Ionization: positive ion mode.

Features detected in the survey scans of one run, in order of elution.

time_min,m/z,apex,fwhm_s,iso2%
0.07,186.959,2.3e1,8,-
0.13,113.963,5.7e1,2,-
0.14,128.953,3.8e1,36,-
0.36,186.958,1.9e1,6,-
0.42,117.937,2.6e1,19,-
0.43,145.932,2.0e1,11,-
0.46,117.934,2.0e1,8,-
0.47,143.963,2.0e1,4,-
0.50,186.955,2.4e1,9,-
0.54,158.963,6.8e1,21,-
0.59,117.934,1.6e1,6,-
0.65,118.944,1.7e1,8,-
0.69,129.142,2.0e1,4,-
0.70,105.004,3.1e1,5,-
0.70,476.782,2.8e1,5,-
0.70,145.942,2.8e1,4,-
0.70,1043.752,2.6e1,2,-
0.71,610.888,7.8e1,3,-
0.71,269.949,7.8e1,4,-
0.71,412.918,7.2e1,4,-
0.71,613.874,7.0e1,4,-
0.71,445.830,6.1e1,3,-
0.71,452.895,6.0e1,2,-
0.71,100.026,5.6e1,3,-
0.71,446.828,4.5e1,4,-
0.71,497.908,4.4e1,3,-
0.71,646.839,4.4e1,3,-
0.71,232.927,4.4e1,4,-
0.71,754.863,4.4e1,4,-
0.71,584.889,4.3e1,3,-
0.71,117.947,4.1e1,4,-
0.71,130.019,3.2e1,4,-
0.71,115.989,2.9e1,3,-
0.71,149.954,2.4e1,4,-
0.71,186.959,2.3e1,12,-
0.71,600.801,2.1e1,3,-
0.71,884.810,1.8e1,3,-
0.72,441.874,7.4e1,4,-
0.72,300.900,7.2e1,4,-
0.72,557.855,7.0e1,3,-
0.72,256.941,6.2e1,4,-
0.72,558.843,6.0e1,4,-
0.72,450.901,5.7e1,3,-
0.72,528.886,5.7e1,3,-
0.72,296.942,5.6e1,4,-
0.72,755.845,5.5e1,3,-
0.72,442.872,5.5e1,3,-
0.72,411.927,4.9e1,4,-
0.72,482.852,4.2e1,3,-
0.72,786.802,4.1e1,3,-
0.72,899.790,3.9e1,2,-
0.72,727.853,3.7e1,3,-
0.72,368.871,3.6e1,4,-
0.72,499.893,3.5e1,2,-
0.72,110.318,3.1e1,3,-
0.72,297.943,2.9e1,4,-
0.72,840.842,2.7e1,3,-
0.72,724.855,2.6e1,2,-
0.72,243.013,2.6e1,4,-
0.72,110.264,2.3e1,2,-
0.72,699.856,2.1e1,3,-
0.72,151.953,1.8e1,3,-
0.73,244.868,6.7e1,3,-
0.73,496.903,4.4e1,5,-
0.73,756.838,4.3e1,3,-
0.73,367.878,4.2e1,3,-
0.73,615.849,4.1e1,3,-
0.73,784.816,4.1e1,3,-
0.73,484.850,4.0e1,3,-
0.73,110.681,3.8e1,3,-
0.73,569.836,3.7e1,4,-
0.73,285.892,3.7e1,3,-
0.73,152.039,3.2e1,3,-
0.73,842.816,2.4e1,3,-
0.73,903.775,2.3e1,3,-
0.74,123.042,3.3e1,5,-
0.74,185.965,3.1e1,4,-
0.74,133.001,3.0e1,3,-
0.74,245.869,2.8e1,3,-
0.74,897.790,2.1e1,4,-
0.74,788.790,2.0e1,4,-
0.78,444.787,7.4e1,3,-
0.78,694.679,6.9e1,2,-
0.80,938.504,7.1e1,3,-
0.84,187.031,5.9e1,4,-
0.85,176.893,4.5e1,4,-
0.85,120.066,5.5e1,7,-
0.85,134.047,5.0e1,2,-
0.86,285.011,3.6e1,2,-
0.87,177.064,4.2e1,2,-
0.87,298.991,3.7e1,4,-
0.87,203.051,3.3e1,4,-
0.89,563.230,5.4e1,2,-
0.89,277.031,3.0e1,3,-
0.91,427.096,5.7e1,3,-
0.91,265.016,5.3e1,2,-
0.91,111.043,5.3e1,2,-
0.92,261.037,7.8e1,2,-
0.92,527.148,7.4e1,3,-
0.92,134.044,5.8e1,3,-
0.93,690.188,7.3e1,3,-
0.93,1227.365,6.4e1,3,-
0.93,686.239,6.0e1,2,-
0.93,1570.494,4.3e1,2,-
0.93,115.039,4.1e1,5,-
0.93,1922.100,3.5e1,2,-
0.93,360.148,3.1e1,3,-
0.93,189.039,2.8e1,3,-
0.93,106.048,2.8e1,4,-
0.94,696.216,7.3e1,4,-
0.94,448.167,6.6e1,2,-
0.94,541.134,6.0e1,3,-
0.94,514.127,5.5e1,3,-
0.94,673.178,4.4e1,4,-
0.95,279.045,7.9e1,4,-
0.95,382.321,7.5e1,3,-
0.95,643.170,7.1e1,4,-
0.95,264.021,6.2e1,5,-
0.95,381.542,5.9e1,4,-
0.95,558.085,4.3e1,4,-
0.96,1139.231,7.6e1,2,-
0.96,229.155,6.7e1,3,-
0.96,1545.375,6.0e1,4,-
0.96,576.094,5.9e1,4,-
0.96,354.101,3.9e1,3,-
0.96,1203.233,3.8e1,4,-
0.96,247.044,6.4e1,10,-
0.96,776.119,4.3e1,5,-
0.96,836.127,3.9e1,8,-
0.97,455.010,6.8e1,6,-
0.97,264.025,4.4e1,5,-
0.97,838.128,1.7e1,6,-
0.98,1239.182,6.2e1,5,-
0.98,169.012,5.8e1,3,-
0.98,965.174,5.8e1,3,-
0.98,455.110,3.9e1,7,-
0.98,565.060,3.0e1,6,-
0.98,758.992,2.7e1,2,-
0.98,141.020,1.9e1,3,-
0.99,499.117,3.5e1,11,-
0.99,174.889,2.8e1,9,-
0.99,661.015,2.8e1,4,-
1.00,806.185,2.7e1,5,-
1.01,222.940,2.2e1,4,-
1.01,219.025,2.0e1,8,-
1.02,724.190,3.0e1,5,-
1.02,184.078,1.7e1,3,-
1.02,897.075,4.4e1,5,-
1.02,230.995,3.2e1,5,-
1.02,210.940,2.6e1,5,-
1.03,837.140,3.6e1,11,-
1.03,861.108,2.6e1,4,-
1.03,397.045,2.5e1,5,-
1.04,805.191,3.9e1,5,-
1.04,738.144,3.9e1,4,-
1.04,531.067,2.5e1,6,-
1.04,463.064,2.3e1,10,-
1.05,776.114,4.1e1,6,-
1.06,396.033,5.6e1,5,-
1.06,275.995,4.3e1,13,-
1.06,414.044,1.8e1,6,-
1.06,558.077,1.8e1,5,-
1.07,836.142,2.3e1,4,-
1.07,495.013,5.0e1,8,-
1.07,455.103,2.7e1,3,-
1.07,293.060,2.2e1,6,-
1.07,385.077,1.8e1,5,-
1.07,494.016,1.7e1,6,-
1.09,275.990,4.6e1,17,-
1.11,396.034,4.5e1,6,-
1.11,495.022,3.2e1,6,-
1.14,321.968,2.2e1,5,-
1.15,261.048,2.9e1,6,-
1.15,205.953,1.8e1,5,-
1.16,277.973,5.9e1,5,-
1.16,242.991,4.4e1,4,-
1.16,334.966,1.7e1,6,-
1.17,333.960,1.8e1,4,-
1.18,115.039,2.1e1,9,-
1.18,276.117,2.1e1,4,-
1.18,123.048,2.0e1,5,-
1.19,139.036,3.0e1,6,-
1.21,543.127,4.1e1,5,-
1.22,247.042,5.8e1,10,-
1.22,150.056,1.9e1,6,-
1.22,517.006,1.9e1,5,-
1.24,362.996,5.0e1,3,-
1.24,147.076,3.9e1,6,-
1.24,325.042,4.8e1,4,-
1.24,215.012,2.1e1,5,-
1.24,113.968,1.6e1,4,-
1.26,165.052,2.5e1,4,-
1.28,128.949,1.6e1,8,-
1.29,396.031,3.0e1,7,-
1.29,453.001,1.7e1,5,-
1.29,589.068,2.8e1,10,-
1.31,141.959,2.7e1,8,-
1.32,460.199,5.0e1,4,-
1.33,152.056,6.7e1,5,-
1.33,219.102,6.7e1,2,-
